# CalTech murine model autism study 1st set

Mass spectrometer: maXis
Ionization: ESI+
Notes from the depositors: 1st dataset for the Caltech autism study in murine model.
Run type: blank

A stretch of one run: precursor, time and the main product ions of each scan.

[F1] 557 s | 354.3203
m/z, Relative
77.0066, 111
99.0601, 122
100.0604, 111
117.0726, 360
118.0756, 111
129.1240, 127
131.0930, 148
133.1106, 100
136.0856, 174
184.8820, 307
206.9729, 122
216.9304, 174
223.0567, 111
238.9146, 106
245.2299, 137
260.0296, 148
261.2208, 159
304.2730, 111
310.9019, 217
311.1190, 106
312.3217, 217
313.2942, 301
314.3002, 137
330.8886, 153
331.3010, 999
332.3003, 180
352.1747, 122
354.3181, 708

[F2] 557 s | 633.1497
m/z, Relative
131.0744, 60
184.8849, 69
209.0222, 104
218.0272, 60
223.0666, 46
225.0434, 75
226.0480, 101
231.0612, 78
242.8561, 60
268.9612, 55
285.0191, 72
285.0709, 46
301.0578, 81
302.8228, 58
308.1913, 92
359.0591, 55
360.0090, 55
373.0249, 58
385.2507, 75
400.8011, 46
430.9185, 63
434.8783, 58
447.0947, 81
449.1036, 55
454.8433, 60
513.6738, 69
534.6251, 60
633.1469, 999

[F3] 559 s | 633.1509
m/z, Relative
131.9761, 50
149.0449, 94
162.0747, 91
173.0796, 82
182.8956, 60
184.8876, 66
264.0106, 60
267.0941, 60
281.9236, 57
328.2852, 66
345.7738, 72
348.7801, 69
356.0699, 94
373.1095, 110
377.1390, 94
397.8974, 88
419.0335, 60
433.8623, 75
440.0580, 85
456.1560, 72
489.0666, 97
518.8186, 79
563.9588, 63
568.6456, 57
598.8309, 94
598.8998, 66
631.4260, 66
633.1516, 999

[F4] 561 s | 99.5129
m/z, Relative
76.9344, 190
85.8909, 211
88.0058, 380
89.9496, 190
97.0096, 999
98.0066, 109

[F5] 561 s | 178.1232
m/z, Relative
117.9340, 75
119.0510, 122
120.0536, 79
121.1237, 43
125.1040, 53
146.8231, 55
178.1236, 999

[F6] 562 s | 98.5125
m/z, Relative
80.9399, 780
97.0119, 999

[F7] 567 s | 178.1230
m/z, Relative
98.9854, 58
109.0738, 61
119.0461, 76
120.0502, 47
137.9222, 63
153.9205, 119
162.0241, 53
162.0879, 50
167.0092, 79
178.1235, 999

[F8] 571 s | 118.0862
m/z, Relative
97.9492, 78
118.0857, 999

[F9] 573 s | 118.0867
m/z, Relative
98.9714, 47
118.0866, 999

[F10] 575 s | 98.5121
m/z, Relative
92.8586, 285
95.5084, 624
96.0091, 500
96.5138, 482
98.5122, 999

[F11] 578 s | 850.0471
m/z, Relative
148.9788, 108
184.0700, 115
222.8855, 108
227.9093, 85
245.9951, 100
277.0987, 119
283.2605, 158
297.9385, 100
319.0112, 85
320.8972, 92
321.0690, 77
354.0823, 81
357.9377, 77
359.9430, 96
465.2718, 85
515.1667, 92
563.9641, 88
583.9651, 88
586.3578, 96
631.8008, 85
661.6120, 108
695.9855, 138
717.9044, 100
784.0030, 92
807.9197, 108
808.0025, 999
848.4965, 92
850.0486, 384

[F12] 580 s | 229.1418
m/z, Relative
108.0471, 271
136.0408, 93
156.0826, 114
171.1022, 161
181.9515, 59
182.9752, 144
194.1540, 127
229.1446, 999

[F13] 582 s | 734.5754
m/z, Relative
82.9455, 38
86.0983, 79
97.1029, 35
116.9229, 44
170.0305, 55
184.0297, 65
184.0750, 999
185.0726, 233
223.0725, 38
259.1124, 38
271.0582, 84
326.1519, 35
422.2369, 43
449.9095, 33
473.2075, 33
478.7258, 36
505.6678, 33
506.0424, 33
564.6546, 36
592.6732, 36
687.5485, 38
688.7635, 57
712.5867, 35
731.4357, 52
731.9069, 36
732.5253, 57
733.0649, 46
734.5660, 355

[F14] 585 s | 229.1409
m/z, Relative
141.9438, 78
148.9769, 78
186.9448, 52
188.1067, 82
190.0954, 72
229.1397, 999

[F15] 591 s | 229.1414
m/z, Relative
132.9666, 154
148.0863, 55
163.9588, 114
176.1567, 154
186.9833, 139
194.9915, 89
204.9683, 129
229.1432, 999

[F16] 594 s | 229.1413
m/z, Relative
135.9651, 64
145.9543, 64
183.9576, 71
204.9840, 46
229.1396, 999

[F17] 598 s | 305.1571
m/z, Relative
125.9739, 154
151.9398, 123
153.0076, 109
155.0161, 77
164.9045, 73
180.9178, 73
210.8059, 64
210.8666, 200
212.2375, 177
215.0488, 145
217.1289, 109
222.8631, 91
226.8882, 95
237.9895, 54
239.0553, 54
257.0753, 50
262.8419, 141
286.8045, 64
303.1399, 291
305.1556, 999

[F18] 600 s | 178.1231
m/z, Relative
150.0683, 57
160.0681, 66
178.1243, 999

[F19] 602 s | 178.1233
m/z, Relative
119.0450, 69
137.0419, 60
154.9315, 69
155.9712, 63
178.1250, 999

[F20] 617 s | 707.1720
m/z, Relative
109.1080, 77
176.0622, 61
198.9894, 66
229.0016, 58
235.9573, 56
266.0097, 58
286.0121, 53
287.0163, 69
289.0973, 72
301.0612, 61
303.0853, 90
309.1472, 77
330.1821, 72
337.9124, 72
346.8011, 82
356.0687, 64
373.0903, 85
379.3126, 106
447.1258, 58
467.3415, 61
503.1034, 56
539.3877, 64
603.2108, 61
666.0009, 64
669.8292, 64
704.5935, 77
705.4286, 64
707.1663, 999

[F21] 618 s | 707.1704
m/z, Relative
75.0447, 48
97.0996, 40
123.1170, 29
125.0318, 30
140.0679, 41
177.1125, 31
184.0767, 53
256.2346, 30
263.1444, 45
280.2672, 44
331.1747, 31
352.0406, 38
362.7757, 33
372.0963, 40
407.3864, 59
449.2842, 37
511.3133, 29
579.9965, 44
580.6893, 37
648.7370, 45
649.0699, 45
659.8936, 33
672.8569, 31
703.5682, 76
704.8804, 40
705.4229, 71
705.4779, 35
707.1644, 999

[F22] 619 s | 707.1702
m/z, Relative
148.0168, 64
184.8936, 52
219.9301, 52
227.0424, 59
281.9408, 68
289.1935, 55
318.2103, 57
357.0593, 66
368.9120, 55
368.9818, 68
373.0596, 75
375.1114, 61
378.7859, 64
405.9077, 73
430.0981, 52
488.7916, 52
500.8717, 66
504.8889, 64
582.6124, 55
640.6190, 89
660.7996, 52
692.5953, 91
699.1588, 64
702.6823, 57
704.8139, 71
704.9702, 64
705.1729, 75
707.1655, 999

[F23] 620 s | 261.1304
m/z, Relative
80.9482, 179
184.8946, 23
192.8737, 32
202.0779, 44
215.8886, 43
219.1581, 26
236.8811, 27
239.9997, 27
241.0278, 41
245.0611, 38
256.9003, 24
261.1303, 999

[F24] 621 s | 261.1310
m/z, Relative
92.0657, 105
124.0909, 54
138.1125, 81
170.0575, 48
184.8873, 147
189.0942, 75
203.1448, 66
220.8802, 84
238.9615, 81
245.0692, 60
251.8812, 72
256.8863, 75
261.1295, 999

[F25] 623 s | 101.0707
m/z, Relative
98.0074, 91
101.0706, 999

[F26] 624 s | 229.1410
m/z, Relative
119.9748, 130
172.0892, 109
184.8850, 105
186.9742, 130
188.9771, 62
189.1167, 69
189.9959, 54
197.0956, 101
212.0751, 54
229.1404, 999

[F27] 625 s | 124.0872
m/z, Relative
84.0437, 17
116.9703, 19
124.0870, 999

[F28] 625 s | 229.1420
m/z, Relative
90.9747, 70
156.9794, 131
165.9631, 106
175.0374, 123
185.0959, 102
186.9304, 111
188.9388, 86
188.9728, 74
213.1582, 115
229.1413, 999

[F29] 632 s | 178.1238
m/z, Relative
101.1004, 38
119.0482, 151
124.0821, 101
132.9613, 65
137.1095, 55
137.9222, 40
153.9352, 63
154.0181, 75
178.1241, 999

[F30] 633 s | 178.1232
m/z, Relative
114.9711, 136
119.0486, 184
137.9263, 56
155.9269, 49
161.1025, 61
178.1237, 999

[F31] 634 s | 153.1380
m/z, Relative
112.0693, 81
153.1404, 999

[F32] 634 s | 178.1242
m/z, Relative
119.0425, 128
121.0501, 82
135.9276, 91
138.0808, 68
162.1074, 71
178.1221, 999

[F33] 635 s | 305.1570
m/z, Relative
80.9477, 186
90.9776, 84
138.8858, 91
142.9381, 70
163.0866, 60
164.9087, 56
184.8925, 95
190.1120, 88
229.0968, 116
251.8990, 63
260.8883, 74
262.8278, 53
272.1296, 74
276.8964, 49
286.8368, 134
286.9671, 95
287.2034, 53
303.1454, 67
305.1548, 999

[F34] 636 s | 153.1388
m/z, Relative
118.9448, 52
124.0869, 115
135.9309, 77
153.1399, 999

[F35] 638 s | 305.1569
m/z, Relative
80.9468, 190
90.9727, 97
91.0529, 116
162.9049, 77
189.0550, 124
193.0664, 89
238.1268, 46
238.8745, 66
259.0602, 66
285.8919, 93
303.1462, 101
305.1568, 999

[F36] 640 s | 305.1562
m/z, Relative
80.9502, 80
91.0512, 101
107.9650, 55
137.0626, 93
151.9421, 97
164.1164, 101
185.0835, 101
212.2361, 257
218.8651, 93
230.1071, 126
246.8483, 105
247.8807, 84
267.0620, 97
280.8374, 181
280.9054, 51
303.1357, 67
305.1587, 999

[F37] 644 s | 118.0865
m/z, Relative
94.9479, 105
118.0849, 999

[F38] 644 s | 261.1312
m/z, Relative
146.9713, 70
163.0879, 132
171.9262, 106
199.0616, 80
220.1115, 44
220.1679, 84
227.0638, 106
248.9014, 88
261.1286, 999

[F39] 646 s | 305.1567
m/z, Relative
113.0630, 120
137.0122, 93
138.9021, 50
163.9053, 103
190.1175, 73
194.9550, 103
215.0695, 93
248.0484, 116
262.8349, 76
266.0752, 60
280.8675, 63
280.9022, 50
303.1165, 63
303.1490, 166
305.1577, 999

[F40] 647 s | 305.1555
m/z, Relative
90.9812, 103
163.9067, 65
175.0328, 67
202.0470, 67
202.0827, 49
212.2225, 38
262.8410, 49
280.8499, 65
286.8106, 49
303.1123, 78
303.1341, 67
305.1582, 999

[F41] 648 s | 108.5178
m/z, Relative
81.0443, 799
99.5102, 833
100.0144, 999
108.5196, 999

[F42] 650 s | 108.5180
m/z, Relative
98.0130, 999
104.0429, 521

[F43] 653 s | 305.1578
m/z, Relative
80.9474, 372
90.9757, 207
91.0549, 179
111.1162, 193
133.0828, 138
134.0999, 172
162.9050, 179
212.2290, 138
256.8910, 179
259.0052, 152
262.8342, 193
276.8283, 248
281.8973, 152
303.1490, 303
303.2265, 96
305.1592, 999

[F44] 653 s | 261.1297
m/z, Relative
79.0555, 46
80.9493, 59
174.9935, 24
176.9000, 18
193.0815, 49
202.1006, 44
219.9372, 52
220.8723, 25
227.0608, 35
228.9473, 39
238.8803, 46
258.8908, 74
259.1314, 48
261.1301, 999

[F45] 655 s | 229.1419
m/z, Relative
90.9743, 81
108.0453, 63
163.9622, 134
164.9598, 63
167.0777, 109
174.0663, 84
184.8861, 91
190.1219, 116
211.1250, 260
229.1406, 999

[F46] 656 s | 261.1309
m/z, Relative
116.9742, 59
180.8658, 38
184.8828, 48
186.1276, 55
188.0929, 105
193.9492, 48
203.0502, 59
220.8687, 59
245.0615, 43
256.8893, 48
259.1175, 50
261.1299, 999

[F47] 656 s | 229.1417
m/z, Relative
108.0450, 237
116.0695, 96
125.0731, 114
129.0550, 146
130.9683, 96
154.0572, 119
163.9615, 119
173.0774, 105
188.9781, 105
189.1170, 87
211.1287, 192
229.1420, 999

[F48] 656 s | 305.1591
m/z, Relative
80.9465, 62
82.9437, 84
87.0446, 120
101.0723, 80
106.9716, 109
108.9165, 51
122.9860, 120
138.9039, 73
163.9059, 113
165.0106, 98
180.9139, 58
193.2344, 95
212.2378, 372
213.2402, 182
221.8580, 87
246.2291, 131
259.9555, 77
303.1465, 186
305.1588, 999

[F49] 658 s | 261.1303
m/z, Relative
80.9464, 52
168.0911, 52
184.8915, 44
215.1421, 49
215.8911, 32
219.8642, 47
220.8635, 103
227.0587, 76
229.8906, 49
245.1511, 59
261.1305, 999

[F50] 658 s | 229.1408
m/z, Relative
108.0483, 90
127.9593, 64
145.9545, 64
149.0694, 101
181.9739, 109
211.1244, 71
212.0993, 109
227.1238, 109
229.1402, 999

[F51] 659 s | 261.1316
m/z, Relative
80.9487, 47
136.0355, 37
220.1693, 84
230.0223, 65
243.8931, 103
245.0708, 54
261.1319, 999
